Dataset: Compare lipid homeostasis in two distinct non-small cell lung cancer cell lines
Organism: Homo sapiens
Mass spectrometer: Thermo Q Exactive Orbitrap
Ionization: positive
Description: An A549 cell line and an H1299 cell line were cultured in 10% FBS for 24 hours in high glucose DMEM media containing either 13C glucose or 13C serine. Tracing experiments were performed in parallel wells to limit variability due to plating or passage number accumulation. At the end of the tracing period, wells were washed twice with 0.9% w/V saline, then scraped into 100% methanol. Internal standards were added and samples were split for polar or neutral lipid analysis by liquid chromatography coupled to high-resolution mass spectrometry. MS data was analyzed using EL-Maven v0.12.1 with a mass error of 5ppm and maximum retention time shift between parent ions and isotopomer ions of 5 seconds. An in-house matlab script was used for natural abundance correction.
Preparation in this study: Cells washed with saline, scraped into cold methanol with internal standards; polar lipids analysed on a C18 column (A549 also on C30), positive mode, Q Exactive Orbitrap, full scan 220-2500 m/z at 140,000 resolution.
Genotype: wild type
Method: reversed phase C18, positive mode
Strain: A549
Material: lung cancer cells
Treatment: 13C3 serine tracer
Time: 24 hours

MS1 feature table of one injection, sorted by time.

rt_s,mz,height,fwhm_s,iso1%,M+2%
471,695.3568,8.9e5,6,-,-
471,357.2029,5.6e5,13,20,-
471,1290.6293,4.7e5,4,84,35
471,757.2859,4.7e5,6,43,-
471,977.4345,4.0e5,4,77,-
471,717.2452,3.5e5,5,34,29
471,337.0226,3.1e5,4,-,-
471,681.3425,2.5e5,4,-,-
471,513.8875,2.4e5,6,40,-
471,648.2944,2.2e5,5,76,-
471,1008.7398,2.2e5,6,55,-
472,581.2411,1.4e6,5,34,-
472,1295.5839,6.6e5,4,85,25
472,668.3460,5.2e5,4,24,-
472,452.3935,4.3e5,5,26,-
472,974.9568,4.2e5,4,104,-
472,823.2918,3.4e5,5,42,-
472,1273.6010,2.8e5,4,92,26
472,686.5393,2.2e5,4,-,-
472,439.3171,2.1e5,6,-,-
472,972.4774,2.0e5,4,90,-
472,435.3667,1.9e5,5,-,-
473,892.5598,8.3e5,4,56,20
473,399.3249,3.2e5,6,-,-
473,313.1765,2.1e5,6,-,-
474,427.3883,6.6e5,6,28,-
474,449.3707,4.2e5,6,-,-
474,914.5426,3.6e5,4,58,-
474,303.2161,3.2e5,8,-,-
474,311.2936,2.5e5,8,-,-
475,270.2784,7.1e5,4,-,-
475,207.0319,6.5e5,7,-,-
475,491.3727,4.0e5,5,41,-
475,964.7129,3.3e5,5,52,-
476,282.0492,9.2e5,7,-,-
476,550.3858,1.9e5,5,43,-
477,628.3550,2.3e6,6,36,8
477,604.3104,1.6e6,5,38,36
477,562.3258,1.0e6,5,32,9
477,631.3295,6.6e5,5,26,-
477,644.3189,4.3e5,6,37,-
477,506.3592,3.9e5,6,39,-
477,662.2691,2.3e5,6,-,-
477,689.2871,2.0e5,6,-,-
477,666.3009,9.0e5,6,28,6
477,568.3340,4.0e5,7,35,-
477,400.3776,2.5e5,8,-,-
477,710.3577,2.4e5,6,34,-
477,688.2829,1.9e5,6,-,-
478,622.3383,3.1e5,6,35,-
479,740.5506,2.1e5,6,50,-
479,920.6872,4.4e5,6,63,18
479,469.3606,3.3e5,7,41,-
479,391.3409,2.6e5,6,-,-
479,447.3798,2.4e5,7,-,-
480,354.3358,1.8e6,9,22,3
480,336.3254,1.5e6,5,26,-
480,319.2989,4.6e5,6,25,-
480,413.3842,3.8e5,7,38,-
480,392.2919,2.1e5,8,-,-
482,506.3123,3.5e5,5,-,-
482,464.3131,2.2e5,5,34,22
482,447.3470,2.2e5,6,34,-
482,341.3045,1.9e5,7,-,-
483,504.3056,1.1e6,5,28,-
483,745.4573,8.5e5,7,52,-
483,876.6621,5.3e5,6,52,17
483,526.2876,4.3e5,5,31,27
483,696.5255,2.2e5,6,37,-
484,680.4494,2.9e5,6,36,-
486,393.2971,2.7e5,7,24,-
487,832.6360,7.3e5,6,50,13
487,331.2839,1.1e6,5,22,3
487,369.2397,3.6e5,5,19,-
487,239.2368,2.2e5,5,15,-
488,313.2733,2.5e6,5,21,2
488,572.3685,5.2e5,6,33,-
488,550.3866,1.6e6,6,31,6
489,436.3547,3.4e5,6,28,-
489,439.3180,2.9e5,5,-,-
489,652.4992,2.5e5,5,35,-
489,554.4622,1.9e5,5,30,-
490,697.6451,7.5e5,6,47,12
490,747.4729,2.6e5,7,49,-
491,304.2606,4.9e5,5,20,-
492,282.2788,1.1e6,5,20,-
492,788.6093,9.1e5,6,51,13
492,386.3253,2.9e5,5,-,-
492,739.5958,1.1e6,6,48,12
492,579.4344,2.8e5,5,33,-
493,776.6625,4.4e5,6,53,16
493,355.2836,2.4e5,7,21,-
493,395.2764,1.9e5,7,-,-
493,269.2261,1.9e5,5,-,-
494,247.1326,3.3e5,13,17,-
495,538.3865,4.2e5,6,32,-
495,233.1170,3.0e5,13,17,-
495,608.4728,2.1e5,5,38,-
496,510.4362,2.2e5,5,29,-
497,744.5831,1.2e6,6,43,11
497,325.2710,1.9e5,6,-,-
500,399.3254,2.6e5,6,22,-
500,681.4941,2.5e5,6,88,-
501,635.4955,2.8e6,4,38,9
501,364.3434,8.0e5,5,18,-
501,493.2482,7.3e5,7,23,-
501,405.2281,7.3e5,7,23,-
501,369.2346,5.8e5,6,17,-
501,717.4988,5.7e5,5,46,-
501,323.2252,5.3e5,5,20,-
501,346.3326,5.0e5,5,24,-
501,465.4410,4.7e5,5,34,-
501,207.0321,4.5e5,5,-,-
501,505.4337,4.4e5,5,32,-
501,341.2358,3.8e5,7,24,-
501,629.4785,3.3e5,5,40,-
501,343.2092,3.2e5,72,-,-
501,509.2427,3.1e5,7,22,-
501,711.4814,3.1e5,5,45,-
501,439.3178,2.9e5,5,-,-
501,345.2160,2.7e5,6,23,-
501,385.3192,2.4e5,5,-,-
501,387.2013,2.3e5,7,18,27
501,941.7495,2.1e5,4,-,-
501,272.2961,2.1e5,5,-,-
501,733.4947,2.0e5,5,55,-
501,677.4728,2.0e5,3,-,-
502,369.3509,2.0e6,6,29,4
502,700.5563,1.4e6,5,40,9
502,511.2823,9.6e5,5,33,-
502,487.2313,4.1e5,8,22,-
502,451.2380,2.5e5,7,27,42
502,631.2312,2.5e5,5,29,-
502,569.2372,2.0e5,7,28,31
503,379.2813,7.7e5,6,25,-
503,530.3575,3.7e5,7,32,-
503,659.4812,2.7e5,7,89,-
503,508.3757,9.0e5,7,32,-
504,407.3605,3.0e5,7,26,-
504,407.3130,2.3e5,8,21,-
505,385.3782,1.5e6,8,23,-
505,534.1327,5.2e5,5,19,-
505,560.3681,4.2e5,5,29,-
505,538.3863,1.1e6,6,30,6
505,529.1773,8.8e5,4,18,-
505,270.2787,1.9e5,5,-,-
506,497.4671,2.2e5,6,38,-
507,656.5305,1.5e6,5,37,8
507,510.3915,1.1e6,5,35,-
507,637.4677,3.7e5,6,68,-
507,532.3729,3.6e5,5,30,-
507,437.4098,2.7e5,5,28,-
507,477.4030,2.0e5,6,31,-
508,579.4344,2.0e5,6,43,-
508,415.3201,5.0e5,5,28,-
511,615.4548,3.9e5,6,74,-
511,466.3288,2.7e6,6,27,-
511,488.3106,7.7e5,6,27,-
511,510.2925,3.0e5,6,25,-
512,628.1941,1.3e6,5,54,39
512,371.1004,5.1e5,5,28,16
512,468.3459,4.1e5,5,25,17
512,355.0693,3.7e5,6,30,17
513,612.5038,1.5e6,6,33,8
514,593.4411,4.9e5,7,30,-
515,265.2521,2.3e6,6,20,-
515,381.2762,3.7e5,5,25,-
515,247.2416,7.4e5,6,20,-
515,593.9430,3.4e5,7,-,-
516,441.2187,4.4e5,5,34,-
517,419.2360,6.6e5,5,33,-
517,367.2809,2.4e5,6,-,-
518,250.1773,2.6e6,5,14,-
518,424.2815,1.7e6,7,24,7
518,265.1430,1.2e6,13,-,-
518,211.1690,7.2e5,5,14,-
518,571.4280,6.0e5,7,67,-
518,207.0321,5.5e5,8,-,-
518,227.2114,3.5e5,5,-,-
518,793.6265,2.4e5,4,59,-
518,770.5536,1.9e5,6,64,-
519,445.3739,2.5e6,7,22,6
519,362.3024,2.4e6,5,23,-
519,406.2920,1.8e6,5,25,-
519,266.1721,1.7e6,5,15,-
519,568.4774,1.4e6,7,37,-
519,270.2422,1.2e6,4,17,-
519,221.1747,6.9e5,5,9,-
519,226.1798,6.1e5,5,12,-
519,334.3072,3.2e5,5,24,-
519,368.3148,3.1e5,5,23,-
519,236.1617,2.8e5,6,-,-
519,244.1903,2.6e5,5,-,-
519,222.1825,2.4e5,5,-,-
519,490.3106,2.4e5,6,29,-
519,431.3832,1.9e5,6,30,-
521,637.3042,4.7e5,6,33,-
521,654.3316,4.4e5,6,38,-
521,659.2862,2.8e5,6,41,-
521,549.4149,6.8e5,6,60,-
